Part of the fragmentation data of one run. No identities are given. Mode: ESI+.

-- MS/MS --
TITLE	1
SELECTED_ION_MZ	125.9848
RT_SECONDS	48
m/z | Height
:--- | :---
125.985 | 13
120.975 | 10
116.967 | 10
104.896 | 8
102.970 | 39
97.004 | 7
84.959 | 100
79.050 | 12

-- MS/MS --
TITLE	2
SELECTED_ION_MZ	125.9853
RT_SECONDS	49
m/z | Height
:--- | :---
125.987 | 8
108.923 | 14
103.990 | 11
102.964 | 5
84.959 | 100

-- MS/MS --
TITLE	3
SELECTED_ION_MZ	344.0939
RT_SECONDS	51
m/z | Height
:--- | :---
344.094 | 100
342.070 | 3
332.011 | 2
320.095 | 2
302.084 | 2
301.076 | 2
247.132 | 1
231.930 | 1
221.922 | 1
199.141 | 3
185.046 | 2
184.101 | 1
182.042 | 19
139.132 | 2
139.040 | 2
138.051 | 22
130.050 | 1
116.067 | 1

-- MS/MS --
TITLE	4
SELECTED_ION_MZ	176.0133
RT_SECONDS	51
m/z | Height
:--- | :---
167.027 | 57
158.969 | 68
158.077 | 39
158.001 | 100
157.955 | 45
156.961 | 64
155.975 | 45
152.022 | 34
151.994 | 82
151.034 | 48
150.053 | 50
140.059 | 36
134.991 | 75
130.999 | 55
124.998 | 68
117.032 | 41
106.990 | 57
84.959 | 50

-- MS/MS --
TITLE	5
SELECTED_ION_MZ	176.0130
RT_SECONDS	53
m/z | Height
:--- | :---
170.959 | 70
160.067 | 34
158.010 | 100
157.955 | 36
157.085 | 40
153.030 | 47
150.954 | 53
150.013 | 89
141.065 | 40
140.951 | 83
125.000 | 94
106.992 | 38
84.955 | 55

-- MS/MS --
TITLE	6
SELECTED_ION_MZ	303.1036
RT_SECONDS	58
m/z | Height
:--- | :---
303.100 | 100
281.911 | 7
281.036 | 12
263.028 | 8
259.098 | 23
248.951 | 9
245.080 | 10
243.004 | 7
222.016 | 6
210.089 | 6
208.055 | 16
205.051 | 6
198.954 | 6
185.159 | 6
165.054 | 6
164.058 | 7
163.007 | 6
148.939 | 6

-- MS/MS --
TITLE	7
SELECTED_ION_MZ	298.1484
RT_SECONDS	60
m/z | Height
:--- | :---
266.891 | 13
258.983 | 11
233.964 | 14
232.923 | 15
231.089 | 10
205.046 | 11
194.992 | 15
193.045 | 14
175.030 | 12
163.060 | 12
163.024 | 13
153.044 | 15
147.023 | 11
137.060 | 11
119.068 | 100
102.942 | 10
101.058 | 78
85.026 | 10

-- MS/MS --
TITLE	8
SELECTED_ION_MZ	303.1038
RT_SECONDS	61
m/z | Height
:--- | :---
303.105 | 100
301.124 | 34
301.076 | 11
301.042 | 12
293.977 | 8
284.064 | 14
282.902 | 12
281.080 | 11
259.088 | 34
248.145 | 13
243.029 | 9
229.086 | 9
229.010 | 10
202.036 | 10
186.968 | 8
185.165 | 11
183.002 | 10
128.987 | 11

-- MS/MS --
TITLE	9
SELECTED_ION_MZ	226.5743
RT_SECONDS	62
m/z | Height
:--- | :---
224.992 | 31
215.070 | 52
211.079 | 27
209.064 | 29
197.987 | 31
197.016 | 42
195.014 | 27
187.035 | 45
184.970 | 88
175.038 | 100
174.964 | 29
167.071 | 89
161.969 | 30
159.041 | 44
139.035 | 27
138.971 | 28
128.979 | 28
113.020 | 26

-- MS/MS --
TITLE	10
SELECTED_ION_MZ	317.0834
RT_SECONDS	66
m/z | Height
:--- | :---
317.084 | 69
315.112 | 16
315.062 | 12
233.037 | 7
220.117 | 6
196.067 | 9
195.063 | 100
195.012 | 6
156.063 | 5
155.037 | 7
154.057 | 10
153.053 | 45
149.057 | 14
137.024 | 10
127.037 | 7
125.057 | 8
122.027 | 13
113.058 | 5

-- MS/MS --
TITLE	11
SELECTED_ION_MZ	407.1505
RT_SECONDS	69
m/z | Height
:--- | :---
407.151 | 100
405.171 | 11
397.071 | 4
386.992 | 3
380.072 | 4
324.994 | 4
302.836 | 5
278.001 | 4
254.990 | 4
250.996 | 3
235.995 | 3
212.977 | 6
211.098 | 5
204.063 | 7
186.052 | 3
171.994 | 3
116.899 | 3
105.029 | 7

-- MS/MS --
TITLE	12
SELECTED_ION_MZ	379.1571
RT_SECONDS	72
m/z | Height
:--- | :---
379.157 | 100
377.192 | 1
377.142 | 2
356.035 | 1
337.047 | 2
234.989 | 2
221.096 | 1
220.095 | 23
218.113 | 1
217.106 | 4
202.085 | 16
200.074 | 1
185.114 | 1
175.059 | 2
152.044 | 2
151.037 | 18
127.035 | 2
83.045 | 2

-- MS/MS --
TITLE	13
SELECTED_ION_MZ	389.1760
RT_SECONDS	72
m/z | Height
:--- | :---
389.175 | 100
387.160 | 32
353.082 | 7
249.075 | 32
231.059 | 7
228.122 | 11
207.063 | 15
189.040 | 17
183.061 | 6
177.053 | 17
165.052 | 18
147.036 | 6
145.046 | 25
141.052 | 8
127.039 | 13
103.039 | 12
97.029 | 8
85.027 | 14

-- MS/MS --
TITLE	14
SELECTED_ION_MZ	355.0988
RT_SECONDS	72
m/z | Height
:--- | :---
355.097 | 100
353.105 | 20
292.108 | 11
291.094 | 9
261.074 | 9
208.055 | 10
205.058 | 9
203.074 | 24
192.042 | 10
191.127 | 9
182.070 | 10
175.097 | 11
172.054 | 9
163.037 | 10
149.069 | 9
145.055 | 14
127.076 | 9
127.040 | 15

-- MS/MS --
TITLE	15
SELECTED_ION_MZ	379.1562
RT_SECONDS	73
m/z | Height
:--- | :---
379.158 | 100
377.167 | 7
377.086 | 8
335.040 | 6
267.091 | 5
263.080 | 7
246.037 | 6
244.087 | 7
242.049 | 5
233.148 | 16
220.093 | 21
202.085 | 32
174.059 | 7
152.043 | 8
151.037 | 44
147.039 | 8
137.059 | 8
127.037 | 8

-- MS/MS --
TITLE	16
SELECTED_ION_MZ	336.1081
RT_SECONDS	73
m/z | Height
:--- | :---
336.112 | 100
334.180 | 17
321.149 | 19
303.101 | 24
258.092 | 24
234.998 | 14
231.042 | 26
207.107 | 16
180.036 | 15
174.035 | 15
167.068 | 21
155.070 | 42
147.044 | 20
145.048 | 20
137.064 | 26
131.129 | 16
105.025 | 13
99.046 | 16

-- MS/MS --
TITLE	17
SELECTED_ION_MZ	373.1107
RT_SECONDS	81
m/z | Height
:--- | :---
373.112 | 100
371.168 | 99
353.082 | 12
329.113 | 21
268.085 | 30
259.095 | 12
233.079 | 13
227.083 | 18
213.072 | 10
178.058 | 20
177.051 | 13
165.058 | 13
163.029 | 11
147.046 | 17
145.047 | 23
145.012 | 10
133.103 | 11
124.038 | 27

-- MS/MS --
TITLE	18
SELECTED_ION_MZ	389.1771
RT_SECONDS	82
m/z | Height
:--- | :---
389.176 | 100
387.161 | 14
387.091 | 6
383.086 | 3
366.076 | 3
365.075 | 4
279.075 | 4
254.104 | 3
219.014 | 2
207.055 | 3
191.146 | 3
178.060 | 2
177.054 | 38
145.053 | 3
145.028 | 6
142.089 | 3
124.073 | 2
85.030 | 2

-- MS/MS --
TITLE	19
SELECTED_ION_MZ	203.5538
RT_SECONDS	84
m/z | Height
:--- | :---
201.025 | 46
191.059 | 51
188.071 | 100
187.067 | 59
184.968 | 54
176.061 | 56
174.986 | 48
167.066 | 46
162.013 | 56
157.999 | 52
146.052 | 52
145.081 | 46
140.055 | 90
137.027 | 64
132.079 | 90
116.984 | 46
115.085 | 49
114.959 | 44

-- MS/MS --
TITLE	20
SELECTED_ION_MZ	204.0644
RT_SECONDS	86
m/z | Height
:--- | :---
204.068 | 100
193.097 | 10
193.073 | 18
193.046 | 9
190.059 | 15
186.052 | 14
185.052 | 11
176.065 | 13
174.071 | 10
160.043 | 9
159.087 | 15
158.060 | 23
151.069 | 11
141.067 | 10
130.061 | 10
126.050 | 10
119.017 | 12
84.042 | 9

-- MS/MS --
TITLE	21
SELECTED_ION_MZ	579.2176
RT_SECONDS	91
m/z | Height
:--- | :---
266.156 | 15
265.153 | 100
248.126 | 4
178.057 | 5
177.053 | 55
145.027 | 7

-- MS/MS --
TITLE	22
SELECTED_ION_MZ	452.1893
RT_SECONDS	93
m/z | Height
:--- | :---
452.192 | 100
345.088 | 6
291.132 | 6
290.137 | 75
272.126 | 20
245.094 | 4
219.081 | 7
218.082 | 35
206.043 | 12
178.056 | 9
177.054 | 8
167.106 | 4
160.069 | 8
154.049 | 8
148.075 | 7
145.029 | 5
143.076 | 5
121.097 | 4

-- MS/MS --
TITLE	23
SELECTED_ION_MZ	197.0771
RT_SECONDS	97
m/z | Height
:--- | :---
197.076 | 100
195.014 | 10
192.984 | 18
187.017 | 14
180.077 | 10
177.004 | 8
176.962 | 8
175.128 | 15
174.983 | 8
173.046 | 36
165.085 | 9
165.023 | 8
156.966 | 10
154.061 | 7
153.054 | 17
125.056 | 10
119.042 | 13
105.052 | 9

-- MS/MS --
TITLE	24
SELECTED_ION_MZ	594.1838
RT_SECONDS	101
m/z | Height
:--- | :---
594.184 | 15
490.134 | 2
370.122 | 5
369.118 | 24
351.107 | 6
225.073 | 2
209.071 | 3
208.068 | 7
207.064 | 100
207.031 | 5
177.054 | 4
176.041 | 5
175.037 | 15
147.042 | 5
119.046 | 2

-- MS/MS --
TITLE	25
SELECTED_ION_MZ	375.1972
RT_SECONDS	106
m/z | Height
:--- | :---
375.198 | 100
373.183 | 41
373.131 | 5
349.428 | 2
294.175 | 2
283.089 | 2
272.152 | 2
212.132 | 2
197.121 | 2
196.083 | 3
187.009 | 2
177.127 | 2
177.054 | 3
175.147 | 4
159.071 | 2
137.057 | 2
125.059 | 2
116.873 | 2

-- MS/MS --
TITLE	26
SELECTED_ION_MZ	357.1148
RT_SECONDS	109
m/z | Height
:--- | :---
357.118 | 96
355.169 | 12
339.087 | 12
337.073 | 16
335.071 | 17
325.070 | 14
318.058 | 14
317.058 | 70
275.049 | 28
266.045 | 24
230.033 | 36
221.026 | 20
216.036 | 16
215.033 | 12
197.115 | 100
179.105 | 29
177.055 | 82
133.023 | 12

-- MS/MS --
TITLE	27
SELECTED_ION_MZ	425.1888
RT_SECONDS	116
m/z | Height
:--- | :---
423.141 | 42
423.092 | 100
405.155 | 24
365.172 | 27
351.929 | 25
332.061 | 28
304.122 | 37
302.103 | 29
253.828 | 24
245.110 | 71
179.072 | 42
178.048 | 78
160.080 | 27
147.086 | 58
145.052 | 38
140.070 | 25
127.037 | 49
105.034 | 37

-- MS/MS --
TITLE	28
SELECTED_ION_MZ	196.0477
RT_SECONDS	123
m/z | Height
:--- | :---
196.045 | 24
180.071 | 29
174.980 | 23
173.088 | 18
167.065 | 48
164.998 | 20
163.075 | 90
153.052 | 18
152.033 | 24
143.021 | 16
139.039 | 16
137.058 | 16
136.032 | 16
135.078 | 59
131.005 | 24
108.050 | 24
107.049 | 100
85.064 | 20

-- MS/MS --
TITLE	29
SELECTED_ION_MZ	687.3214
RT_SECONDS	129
m/z | Height
:--- | :---
687.325 | 100
685.181 | 6
644.346 | 9
643.336 | 12
613.322 | 6
554.299 | 4
423.129 | 5
361.103 | 4
310.129 | 5
267.124 | 5
222.073 | 4
219.100 | 5
210.145 | 4
207.063 | 4
205.047 | 6
177.053 | 7
163.068 | 4
156.065 | 5

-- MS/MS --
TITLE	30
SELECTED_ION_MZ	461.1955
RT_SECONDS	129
m/z | Height
:--- | :---
461.196 | 59
459.182 | 100
458.235 | 9
417.214 | 17
416.189 | 5
415.194 | 29
373.187 | 13
265.156 | 28
243.036 | 6
239.135 | 6
178.089 | 5
177.052 | 16
162.059 | 6
151.113 | 5
138.088 | 9
127.038 | 8
121.064 | 9
119.085 | 5

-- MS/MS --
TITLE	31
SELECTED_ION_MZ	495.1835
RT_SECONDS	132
m/z | Height
:--- | :---
495.184 | 100
453.162 | 7
313.163 | 7
311.146 | 16
290.049 | 9
289.050 | 62
249.112 | 6
245.061 | 7
229.121 | 5
207.064 | 8
181.084 | 6
177.052 | 7
167.104 | 6
167.085 | 5
150.090 | 9
149.097 | 9
147.115 | 6
121.102 | 7

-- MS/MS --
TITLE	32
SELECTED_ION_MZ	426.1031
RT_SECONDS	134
m/z | Height
:--- | :---
426.100 | 65
424.094 | 25
406.099 | 12
405.096 | 19
346.151 | 7
339.086 | 7
260.073 | 6
250.995 | 6
224.034 | 7
207.063 | 12
195.087 | 6
189.040 | 7
179.052 | 22
178.050 | 100
175.040 | 6
159.039 | 9
145.051 | 7
85.027 | 7

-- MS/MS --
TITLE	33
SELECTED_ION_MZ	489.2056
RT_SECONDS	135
m/z | Height
:--- | :---
487.190 | 100
486.167 | 19
401.129 | 29
400.123 | 17
341.080 | 16
327.144 | 16
297.137 | 17
249.061 | 43
221.074 | 17
207.064 | 62
205.113 | 22
181.045 | 16
177.056 | 32
175.037 | 17
145.044 | 26
121.064 | 22
105.020 | 24
85.027 | 54

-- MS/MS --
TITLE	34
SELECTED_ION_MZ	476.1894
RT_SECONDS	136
m/z | Height
:--- | :---
476.190 | 4
474.212 | 4
314.133 | 6
298.131 | 4
297.131 | 18
296.128 | 100
219.015 | 3
208.139 | 4
207.135 | 14
190.085 | 5
176.101 | 3
175.036 | 3
150.091 | 18
149.096 | 3
148.048 | 3
147.043 | 58
145.056 | 3
119.051 | 7

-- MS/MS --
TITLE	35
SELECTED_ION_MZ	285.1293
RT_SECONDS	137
m/z | Height
:--- | :---
285.130 | 100
283.101 | 2
273.106 | 2
273.062 | 1
267.113 | 2
265.100 | 2
263.112 | 1
258.080 | 3
255.060 | 1
243.092 | 1
242.047 | 2
227.091 | 2
221.066 | 1
207.065 | 2
191.109 | 2
179.022 | 1
177.010 | 2
169.085 | 2

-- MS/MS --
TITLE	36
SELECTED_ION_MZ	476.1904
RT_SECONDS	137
m/z | Height
:--- | :---
473.202 | 6
387.164 | 6
370.109 | 6
314.140 | 9
297.128 | 23
296.127 | 100
209.153 | 5
208.138 | 6
208.060 | 11
207.136 | 13
207.058 | 4
177.053 | 8
164.068 | 8
151.037 | 9
150.091 | 15
148.047 | 5
147.044 | 57
119.049 | 6

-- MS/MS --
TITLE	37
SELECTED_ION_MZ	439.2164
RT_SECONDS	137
m/z | Height
:--- | :---
437.178 | 38
437.134 | 15
354.080 | 13
353.085 | 99
321.096 | 14
289.043 | 10
263.126 | 21
261.062 | 10
233.119 | 14
231.048 | 11
174.152 | 9
173.151 | 100
157.141 | 9
155.142 | 77
145.048 | 18
135.081 | 11
117.060 | 10
97.028 | 11

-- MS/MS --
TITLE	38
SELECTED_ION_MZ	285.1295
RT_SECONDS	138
m/z | Height
:--- | :---
285.130 | 100
273.075 | 5
267.156 | 4
265.026 | 4
261.896 | 4
252.093 | 5
245.082 | 7
243.048 | 8
242.045 | 4
227.061 | 3
215.054 | 10
210.054 | 5
199.067 | 9
185.824 | 5
161.007 | 4
131.051 | 3
129.064 | 5
122.066 | 3

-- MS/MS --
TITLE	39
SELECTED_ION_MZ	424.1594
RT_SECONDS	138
m/z | Height
:--- | :---
424.160 | 18
370.652 | 2
361.083 | 2
355.083 | 3
263.108 | 2
254.095 | 2
231.159 | 3
202.080 | 2
176.995 | 2
176.878 | 2
165.061 | 2
163.057 | 17
162.054 | 100
155.104 | 3
151.035 | 5
145.055 | 3
144.042 | 2

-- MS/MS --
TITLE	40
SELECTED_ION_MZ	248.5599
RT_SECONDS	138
m/z | Height
:--- | :---
246.058 | 24
245.032 | 5
238.058 | 14
237.206 | 8
237.049 | 40
221.030 | 8
220.026 | 5
203.020 | 34
185.013 | 6
178.887 | 5
177.003 | 12
161.010 | 7
158.997 | 11
152.043 | 13
151.038 | 100
142.999 | 7
124.991 | 7
98.968 | 5

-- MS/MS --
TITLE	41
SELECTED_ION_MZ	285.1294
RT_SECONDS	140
m/z | Height
:--- | :---
285.130 | 100
275.066 | 1
264.071 | 1
263.043 | 2
261.061 | 8
252.058 | 3
244.068 | 1
224.068 | 1
221.033 | 2
219.050 | 1
203.022 | 3
185.015 | 2
182.054 | 2
181.049 | 19
161.010 | 2
153.055 | 1
131.022 | 1
124.990 | 1

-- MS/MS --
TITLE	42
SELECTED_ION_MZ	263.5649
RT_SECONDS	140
m/z | Height
:--- | :---
261.059 | 23
252.056 | 29
251.076 | 5
246.137 | 9
245.135 | 46
224.101 | 6
221.028 | 10
203.021 | 17
188.094 | 5
187.093 | 32
185.012 | 11
181.048 | 100
181.018 | 10
177.008 | 10
161.013 | 7
143.001 | 5
129.049 | 7
111.047 | 5

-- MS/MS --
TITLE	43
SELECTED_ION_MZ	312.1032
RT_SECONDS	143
m/z | Height
:--- | :---
312.101 | 100
303.093 | 26
290.097 | 15
288.156 | 23
285.110 | 22
262.986 | 20
261.085 | 26
252.086 | 16
240.076 | 44
231.085 | 35
227.025 | 20
201.136 | 22
177.053 | 39
177.008 | 41
167.070 | 42
158.993 | 42
151.041 | 24
137.051 | 14

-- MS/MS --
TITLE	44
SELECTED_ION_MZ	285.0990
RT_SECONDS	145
m/z | Height
:--- | :---
276.060 | 16
273.081 | 28
261.001 | 14
255.050 | 17
254.065 | 20
253.092 | 18
251.081 | 32
242.078 | 100
237.030 | 18
233.076 | 46
224.076 | 23
223.251 | 16
220.063 | 17
189.047 | 16
175.106 | 16
144.061 | 20
119.015 | 16
116.984 | 15

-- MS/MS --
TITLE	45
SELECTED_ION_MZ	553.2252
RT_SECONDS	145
m/z | Height
:--- | :---
553.225 | 100
551.213 | 4
503.157 | 4
468.188 | 9
467.191 | 62
423.145 | 4
407.159 | 4
252.152 | 4
248.132 | 5
209.150 | 4
208.069 | 7
207.064 | 14
207.019 | 4
177.163 | 6
177.056 | 20
167.073 | 6
162.052 | 5
145.027 | 5

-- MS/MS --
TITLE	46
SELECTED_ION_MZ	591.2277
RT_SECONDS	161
m/z | Height
:--- | :---
370.125 | 3
369.117 | 18
351.105 | 4
225.072 | 2
208.067 | 12
207.063 | 100
176.040 | 2
175.038 | 15
147.043 | 6
119.047 | 3

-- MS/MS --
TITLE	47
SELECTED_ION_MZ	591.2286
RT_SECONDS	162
m/z | Height
:--- | :---
589.196 | 3
370.121 | 3
369.117 | 11
351.105 | 6
211.060 | 3
208.067 | 13
207.063 | 100
177.054 | 3
175.037 | 19
147.043 | 6
137.059 | 3

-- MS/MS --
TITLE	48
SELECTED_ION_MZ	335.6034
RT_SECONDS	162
m/z | Height
:--- | :---
324.098 | 48
315.091 | 100
314.060 | 14
309.302 | 15
305.050 | 15
297.088 | 22
276.082 | 14
275.041 | 16
263.123 | 16
237.028 | 33
219.024 | 16
215.081 | 13
207.065 | 95
192.032 | 13
175.037 | 40
170.080 | 13
145.030 | 13
119.052 | 18

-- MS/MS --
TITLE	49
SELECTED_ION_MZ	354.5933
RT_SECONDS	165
m/z | Height
:--- | :---
343.078 | 100
337.109 | 17
334.084 | 36
325.100 | 21
325.069 | 22
305.082 | 16
304.089 | 13
303.087 | 84
301.067 | 13
262.060 | 15
261.054 | 18
261.032 | 13
202.059 | 14
201.053 | 35
186.027 | 13
179.067 | 16
153.015 | 13
85.027 | 26

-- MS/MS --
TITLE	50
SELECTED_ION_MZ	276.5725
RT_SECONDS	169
m/z | Height
:--- | :---
265.065 | 29
263.042 | 7
256.059 | 37
234.951 | 5
222.045 | 30
221.034 | 14
208.070 | 13
207.063 | 100
203.021 | 32
195.014 | 5
185.010 | 8
179.022 | 13
177.009 | 8
175.038 | 30
161.011 | 17
147.042 | 18
143.001 | 12
124.991 | 9

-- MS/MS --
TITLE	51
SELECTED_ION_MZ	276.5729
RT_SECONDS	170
m/z | Height
:--- | :---
265.063 | 11
263.042 | 20
256.057 | 61
235.076 | 12
231.049 | 20
222.044 | 22
221.029 | 27
207.065 | 100
205.041 | 10
203.023 | 26
189.005 | 10
185.013 | 10
175.040 | 31
161.010 | 19
147.047 | 15
143.000 | 17
140.984 | 10
119.044 | 15

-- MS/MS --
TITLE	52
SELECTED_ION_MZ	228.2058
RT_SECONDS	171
m/z | Height
:--- | :---
228.202 | 36
214.065 | 18
213.057 | 21
201.059 | 17
187.038 | 20
185.972 | 15
183.148 | 100
177.008 | 20
175.037 | 66
158.998 | 27
157.139 | 21
156.141 | 53
155.086 | 32
143.010 | 17
133.941 | 24
131.073 | 18
128.063 | 15
83.079 | 20

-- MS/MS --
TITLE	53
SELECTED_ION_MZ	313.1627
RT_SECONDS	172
m/z | Height
:--- | :---
313.161 | 25
294.072 | 25
265.075 | 16
250.065 | 23
234.068 | 29
233.057 | 23
222.026 | 100
209.153 | 54
204.015 | 64
191.138 | 20
186.007 | 43
173.129 | 18
164.149 | 16
163.146 | 45
127.073 | 31
123.115 | 17
121.063 | 18
105.027 | 19

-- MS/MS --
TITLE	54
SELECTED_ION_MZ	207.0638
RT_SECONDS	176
m/z | Height
:--- | :---
207.066 | 100
191.030 | 6
184.970 | 11
179.070 | 11
176.037 | 12
175.038 | 92
174.988 | 6
164.045 | 10
161.053 | 5
152.073 | 6
149.020 | 12
147.040 | 19
145.028 | 6
136.046 | 5
132.021 | 12
119.051 | 28
91.048 | 10
84.959 | 6

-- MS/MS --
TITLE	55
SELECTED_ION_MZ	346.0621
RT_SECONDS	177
m/z | Height
:--- | :---
346.062 | 94
344.159 | 18
332.051 | 100
325.060 | 21
324.068 | 33
303.041 | 30
279.041 | 21
272.032 | 19
261.024 | 24
241.141 | 26
223.135 | 34
219.016 | 18
205.126 | 21
204.019 | 20
201.089 | 20
149.058 | 26
137.063 | 25
127.040 | 18

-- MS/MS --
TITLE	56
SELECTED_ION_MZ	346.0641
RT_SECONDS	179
m/z | Height
:--- | :---
346.065 | 100
344.247 | 16
344.118 | 22
332.050 | 14
329.110 | 12
324.066 | 17
315.180 | 12
302.107 | 14
265.096 | 15
239.059 | 13
222.078 | 13
217.052 | 11
215.013 | 16
191.003 | 12
180.071 | 12
158.999 | 11
137.060 | 17
131.084 | 15

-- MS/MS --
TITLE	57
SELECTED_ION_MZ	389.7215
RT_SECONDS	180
m/z | Height
:--- | :---
389.721 | 100
376.229 | 6
375.723 | 12
354.700 | 3
354.200 | 5
351.214 | 3
341.198 | 4
340.206 | 10
298.164 | 3
254.161 | 9
207.062 | 3
185.103 | 2
170.059 | 3
161.097 | 4
159.089 | 3
130.061 | 3
87.097 | 2
86.095 | 7

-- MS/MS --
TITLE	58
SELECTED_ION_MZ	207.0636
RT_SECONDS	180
m/z | Height
:--- | :---
207.064 | 100
176.994 | 8
175.036 | 49
174.988 | 7
162.104 | 8
157.039 | 13
149.021 | 8
147.083 | 8
147.043 | 34
146.073 | 6
136.050 | 7
131.048 | 7
129.031 | 6
120.079 | 6
119.089 | 6
119.046 | 17
117.912 | 7
91.052 | 17

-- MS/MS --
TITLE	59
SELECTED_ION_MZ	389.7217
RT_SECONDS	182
m/z | Height
:--- | :---
389.722 | 100
388.157 | 5
387.168 | 5
376.225 | 7
375.724 | 19
373.671 | 5
354.698 | 9
351.215 | 7
340.202 | 8
321.084 | 5
254.155 | 5
249.088 | 6
189.089 | 5
165.085 | 10
162.096 | 6
137.097 | 14
130.066 | 8
86.097 | 8

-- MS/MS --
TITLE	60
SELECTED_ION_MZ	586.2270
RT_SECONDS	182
m/z | Height
:--- | :---
586.225 | 100
584.251 | 7
545.125 | 14
502.193 | 10
381.175 | 13
380.167 | 54
370.117 | 9
347.076 | 6
218.115 | 20
207.063 | 60
188.144 | 14
177.053 | 10
175.038 | 33
174.091 | 9
147.045 | 7
137.060 | 9
120.075 | 10
97.030 | 8

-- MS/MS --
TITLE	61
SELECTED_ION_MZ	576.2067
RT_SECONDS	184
m/z | Height
:--- | :---
576.209 | 100
574.248 | 9
573.257 | 14
573.154 | 16
400.162 | 11
369.118 | 10
351.119 | 8
329.155 | 25
328.153 | 63
252.154 | 8
208.097 | 53
207.064 | 72
178.055 | 10
177.052 | 86
175.041 | 20
147.042 | 13
145.027 | 24
121.063 | 18

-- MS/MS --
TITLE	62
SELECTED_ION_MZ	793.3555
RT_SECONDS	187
m/z | Height
:--- | :---
793.353 | 100
791.332 | 10
791.272 | 8
729.350 | 10
661.302 | 7
565.206 | 10
459.227 | 9
387.160 | 8
369.118 | 7
355.111 | 10
295.084 | 7
294.179 | 7
249.097 | 9
209.086 | 7
208.065 | 7
207.063 | 30
205.030 | 8
175.042 | 11

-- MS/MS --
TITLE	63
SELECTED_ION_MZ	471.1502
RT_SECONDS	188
m/z | Height
:--- | :---
471.153 | 100
469.240 | 20
469.189 | 44
383.130 | 21
367.101 | 22
355.126 | 21
349.103 | 15
223.057 | 61
207.064 | 69
205.043 | 24
195.064 | 26
179.068 | 21
177.049 | 61
175.039 | 15
167.068 | 20
149.028 | 15
140.049 | 18
127.035 | 15

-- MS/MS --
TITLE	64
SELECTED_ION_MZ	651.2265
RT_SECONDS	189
m/z | Height
:--- | :---
649.225 | 11
648.190 | 20
471.152 | 26
386.128 | 8
385.121 | 31
369.123 | 16
355.119 | 11
348.084 | 11
347.076 | 100
345.096 | 8
337.101 | 12
332.053 | 14
231.100 | 8
207.061 | 37
177.051 | 10
175.038 | 16
167.069 | 8
137.058 | 47

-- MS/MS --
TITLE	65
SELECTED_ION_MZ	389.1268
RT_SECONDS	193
m/z | Height
:--- | :---
379.175 | 16
369.116 | 14
337.105 | 100
328.098 | 30
307.094 | 32
297.117 | 16
285.077 | 65
276.075 | 25
265.083 | 44
264.073 | 15
256.075 | 29
237.030 | 14
230.057 | 17
222.063 | 23
213.058 | 30
207.058 | 51
175.032 | 24
165.089 | 24

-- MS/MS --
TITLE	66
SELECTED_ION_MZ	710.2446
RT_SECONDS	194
m/z | Height
:--- | :---
531.159 | 18
530.167 | 100
501.160 | 33
500.159 | 75
469.139 | 21
468.127 | 42
413.170 | 17
353.099 | 38
326.138 | 36
325.107 | 32
323.095 | 20
293.081 | 17
207.061 | 20
201.051 | 17
177.053 | 63
167.069 | 22
153.055 | 51
145.030 | 20

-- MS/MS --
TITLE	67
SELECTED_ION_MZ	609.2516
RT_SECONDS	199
m/z | Height
:--- | :---
609.255 | 4
607.174 | 5
606.339 | 3
369.117 | 21
351.098 | 3
303.085 | 4
302.078 | 2
301.068 | 11
286.037 | 3
209.067 | 3
208.070 | 12
207.064 | 100
177.054 | 7
176.043 | 3
175.038 | 16
167.067 | 2
147.044 | 6
119.049 | 3

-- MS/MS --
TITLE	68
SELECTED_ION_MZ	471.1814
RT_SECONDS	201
m/z | Height
:--- | :---
471.182 | 100
469.199 | 16
423.265 | 8
401.675 | 6
386.129 | 11
385.142 | 82
383.132 | 12
382.197 | 6
329.104 | 8
325.126 | 10
318.064 | 7
289.134 | 9
271.125 | 7
244.020 | 8
207.064 | 13
177.054 | 26
145.024 | 9
125.059 | 9

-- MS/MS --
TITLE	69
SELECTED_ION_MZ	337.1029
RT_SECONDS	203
m/z | Height
:--- | :---
337.107 | 100
331.113 | 7
321.096 | 11
318.111 | 12
318.079 | 9
315.103 | 6
309.105 | 7
279.100 | 6
267.037 | 6
255.085 | 6
251.108 | 6
235.067 | 11
231.045 | 8
223.063 | 6
223.023 | 7
177.051 | 14
147.037 | 7
115.035 | 8

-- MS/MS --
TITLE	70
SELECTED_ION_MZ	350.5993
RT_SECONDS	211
m/z | Height
:--- | :---
337.105 | 22
330.092 | 11
326.096 | 13
325.108 | 46
315.084 | 100
307.099 | 13
305.070 | 22
293.079 | 46
281.064 | 68
272.059 | 25
203.022 | 34
201.002 | 11
189.012 | 17
186.030 | 14
161.008 | 11
158.998 | 13
149.059 | 11
137.057 | 16

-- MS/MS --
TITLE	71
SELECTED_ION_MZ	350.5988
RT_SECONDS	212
m/z | Height
:--- | :---
325.103 | 25
324.079 | 32
321.081 | 13
315.081 | 100
307.094 | 28
297.103 | 13
296.068 | 13
281.070 | 46
278.056 | 13
272.059 | 34
265.082 | 19
234.066 | 17
221.041 | 18
205.062 | 11
195.007 | 12
161.012 | 14
137.059 | 15
124.991 | 24

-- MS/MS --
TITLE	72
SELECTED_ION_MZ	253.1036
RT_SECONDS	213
m/z | Height
:--- | :---
253.102 | 100
239.087 | 13
236.922 | 11
235.130 | 9
233.094 | 18
212.959 | 8
206.090 | 9
191.092 | 7
179.067 | 44
165.064 | 13
163.066 | 10
155.011 | 6
152.009 | 8
137.056 | 60
136.059 | 11
123.041 | 84
114.060 | 8
88.056 | 14

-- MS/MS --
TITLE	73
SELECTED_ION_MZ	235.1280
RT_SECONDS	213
m/z | Height
:--- | :---
235.129 | 100
228.963 | 7
219.234 | 6
218.976 | 6
212.949 | 5
203.935 | 9
193.076 | 6
171.090 | 17
169.934 | 7
137.051 | 12

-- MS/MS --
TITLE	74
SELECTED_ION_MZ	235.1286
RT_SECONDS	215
m/z | Height
:--- | :---
235.127 | 100
233.099 | 6
219.138 | 9
216.927 | 8
189.102 | 14
179.034 | 10
178.860 | 8
175.878 | 11
175.051 | 8
174.983 | 5
170.988 | 10
160.079 | 9
145.092 | 8
136.087 | 10
109.097 | 9
105.069 | 7

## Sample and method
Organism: Citrus sinensis
MS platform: maXis 4G
Study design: Citrus trees in groves affected by huanglongbing (HLB, citrus greening) were sampled for leaves, roots and budwood, and extracted with ethanol for untargeted metabolomics. The design compares tissues and disease ratings across rootstocks, scions and groves.
Preparation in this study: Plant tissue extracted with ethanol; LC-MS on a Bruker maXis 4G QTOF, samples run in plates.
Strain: Parson Brown
Genotype: rootstock: Sour Orange
Material: Roots
Health: Unclassified
Hlb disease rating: 2
Project: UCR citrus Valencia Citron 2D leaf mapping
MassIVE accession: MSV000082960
